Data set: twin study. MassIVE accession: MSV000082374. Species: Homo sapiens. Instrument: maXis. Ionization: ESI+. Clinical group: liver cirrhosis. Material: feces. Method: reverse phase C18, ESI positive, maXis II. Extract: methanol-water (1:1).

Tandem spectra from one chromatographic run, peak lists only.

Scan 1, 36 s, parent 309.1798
86.098 <0.065>;
105.034 <0.079>;
116.070 <0.107>;
117.055 <0.144>;
122.069 <0.100>;
130.086 <0.100>;
136.077 <0.114>;
139.026 <0.074>;
143.058 <0.102>;
143.083 <0.077>;
159.086 <0.065>;
164.100 <0.074>;
170.135 <0.077>;
177.104 <0.072>;
201.112 <0.091>;
206.073 <0.065>;
223.108 <0.144>;
256.120 <0.079>;
262.093 <0.074>;
278.068 <0.077>;
290.098 <0.100>;
290.143 <0.077>;
292.051 <0.074>;
296.055 <0.065>;
297.044 <0.077>;
307.059 <0.112>;
307.130 <0.098>;
309.181 <1.000>

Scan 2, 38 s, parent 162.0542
103.948 <0.059>;
117.053 <0.138>;
121.004 <0.039>;
122.053 <0.062>;
132.043 <0.051>;
134.077 <0.096>;
138.082 <0.081>;
139.018 <0.076>;
140.058 <0.090>;
144.046 <0.048>;
144.065 <0.053>;
146.016 <0.045>;
157.011 <0.056>;
158.015 <0.045>;
162.056 <1.000>

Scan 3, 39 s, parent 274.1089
84.081 <0.168>;
86.096 <0.423>;
109.030 <0.122>;
116.987 <0.097>;
127.091 <0.108>;
131.072 <0.097>;
135.033 <0.118>;
138.048 <0.100>;
138.104 <0.111>;
148.068 <0.129>;
155.030 <0.100>;
157.069 <0.104>;
160.045 <0.100>;
163.076 <0.100>;
165.071 <0.100>;
174.057 <0.104>;
181.098 <0.129>;
189.105 <0.100>;
203.116 <0.100>;
216.064 <0.430>;
246.107 <0.093>;
251.093 <0.108>;
251.117 <0.093>;
254.141 <0.118>;
256.108 <0.100>;
259.082 <0.358>;
260.089 <0.197>;
274.110 <1.000>

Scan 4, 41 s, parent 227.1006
84.045 <0.122>;
84.082 <0.142>;
116.070 <0.233>;
121.077 <0.165>;
130.084 <0.111>;
140.071 <0.105>;
143.073 <0.111>;
146.007 <0.111>;
150.091 <0.091>;
155.077 <0.108>;
158.010 <0.097>;
162.089 <0.094>;
163.071 <0.099>;
164.118 <0.108>;
176.097 <0.094>;
178.975 <0.108>;
180.108 <0.111>;
182.128 <0.156>;
196.098 <0.142>;
203.800 <0.097>;
204.126 <0.114>;
209.071 <0.091>;
210.126 <0.213>;
213.071 <0.094>;
215.090 <0.142>;
217.077 <0.153>;
223.166 <0.094>;
227.104 <1.000>

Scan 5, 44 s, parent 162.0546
134.062 <0.121>;
135.051 <0.089>;
139.066 <0.138>;
144.041 <0.196>;
145.054 <0.138>;
150.965 <0.107>;
154.052 <0.089>;
162.056 <1.000>

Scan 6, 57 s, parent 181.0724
84.081 <0.116>;
110.064 <0.106>;
112.951 <0.162>;
122.924 <0.101>;
123.041 <0.111>;
124.048 <0.197>;
132.085 <0.146>;
134.096 <0.111>;
136.079 <0.167>;
139.040 <0.086>;
140.026 <0.146>;
140.977 <0.116>;
142.061 <0.106>;
148.970 <0.126>;
150.087 <0.091>;
167.032 <0.151>;
181.069 <1.000>

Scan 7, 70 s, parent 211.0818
83.061 <0.020>;
85.039 <0.024>;
88.045 <0.022>;
96.048 <0.032>;
109.058 <0.020>;
126.068 <0.020>;
129.101 <0.039>;
136.075 <0.026>;
139.038 <0.025>;
140.034 <0.027>;
150.063 <0.042>;
152.106 <0.022>;
154.060 <0.048>;
155.063 <0.059>;
164.105 <0.023>;
165.052 <0.021>;
166.112 <0.022>;
168.065 <0.021>;
171.003 <0.022>;
176.038 <0.024>;
180.106 <0.025>;
189.105 <0.031>;
191.979 <0.035>;
192.102 <0.027>;
196.057 <0.051>;
198.057 <0.028>;
209.060 <0.021>;
211.083 <1.000>

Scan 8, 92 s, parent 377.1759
99.014 <0.572>;
116.063 <0.572>;
128.062 <0.786>;
138.041 <0.524>;
161.053 <0.643>;
163.064 <1.000>;
173.115 <0.810>;
190.121 <0.715>;
195.075 <0.643>;
196.073 <0.738>;
198.110 <0.595>;
214.119 <0.619>;
228.184 <0.667>;
236.981 <0.548>;
243.038 <0.786>;
262.146 <0.572>;
274.922 <0.786>;
281.123 <0.762>;
285.161 <0.548>;
288.096 <0.786>;
293.063 <0.643>;
308.898 <0.715>;
317.085 <0.572>;
319.101 <0.619>;
331.098 <0.595>;
333.146 <0.572>;
347.135 <0.548>;
368.196 <0.595>

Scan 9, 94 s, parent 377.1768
86.086 <0.119>;
111.042 <0.110>;
130.069 <0.167>;
130.086 <0.185>;
136.075 <0.234>;
153.076 <0.145>;
158.018 <0.119>;
172.079 <0.123>;
177.126 <0.106>;
181.133 <0.106>;
184.110 <0.119>;
189.090 <0.176>;
199.113 <0.110>;
242.126 <0.106>;
243.171 <0.119>;
262.127 <0.106>;
264.091 <0.128>;
270.119 <0.119>;
312.075 <0.167>;
318.144 <0.145>;
321.126 <0.132>;
336.129 <0.159>;
337.117 <0.119>;
338.190 <0.106>;
343.107 <0.137>;
371.080 <0.115>;
375.160 <0.207>;
377.174 <1.000>

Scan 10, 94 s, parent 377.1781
86.094 <0.070>;
116.069 <0.080>;
157.062 <0.091>;
164.071 <0.059>;
169.129 <0.070>;
178.070 <0.098>;
180.063 <0.073>;
180.088 <0.098>;
188.068 <0.070>;
204.133 <0.077>;
207.093 <0.101>;
214.072 <0.066>;
219.076 <0.063>;
231.105 <0.066>;
234.077 <0.077>;
244.128 <0.080>;
258.195 <0.094>;
269.136 <0.059>;
275.115 <0.073>;
278.095 <0.063>;
303.109 <0.077>;
315.115 <0.080>;
331.156 <0.091>;
360.162 <0.063>;
362.155 <0.063>;
375.066 <0.098>;
375.141 <0.073>;
377.175 <1.000>

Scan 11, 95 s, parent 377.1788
97.027 <0.098>;
122.070 <0.084>;
123.055 <0.076>;
130.102 <0.091>;
140.073 <0.095>;
153.066 <0.087>;
153.112 <0.116>;
155.069 <0.069>;
166.075 <0.116>;
194.998 <0.116>;
195.072 <0.087>;
197.128 <0.095>;
198.102 <0.105>;
206.084 <0.069>;
220.102 <0.091>;
226.082 <0.087>;
231.082 <0.084>;
232.121 <0.080>;
236.144 <0.084>;
238.118 <0.076>;
243.083 <0.076>;
247.149 <0.073>;
261.119 <0.084>;
267.079 <0.087>;
267.162 <0.098>;
315.128 <0.080>;
341.067 <0.084>;
377.178 <1.000>

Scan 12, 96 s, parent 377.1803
85.100 <0.085>;
121.089 <0.076>;
122.106 <0.091>;
126.092 <0.073>;
129.068 <0.128>;
129.104 <0.131>;
141.061 <0.061>;
147.066 <0.082>;
155.121 <0.073>;
168.113 <0.079>;
175.059 <0.067>;
182.026 <0.079>;
197.110 <0.061>;
208.038 <0.107>;
213.102 <0.067>;
217.040 <0.091>;
230.101 <0.070>;
241.128 <0.082>;
261.091 <0.064>;
262.143 <0.064>;
301.138 <0.076>;
303.950 <0.067>;
326.183 <0.107>;
358.136 <0.076>;
361.183 <0.088>;
361.681 <0.085>;
367.130 <0.091>;
377.179 <1.000>
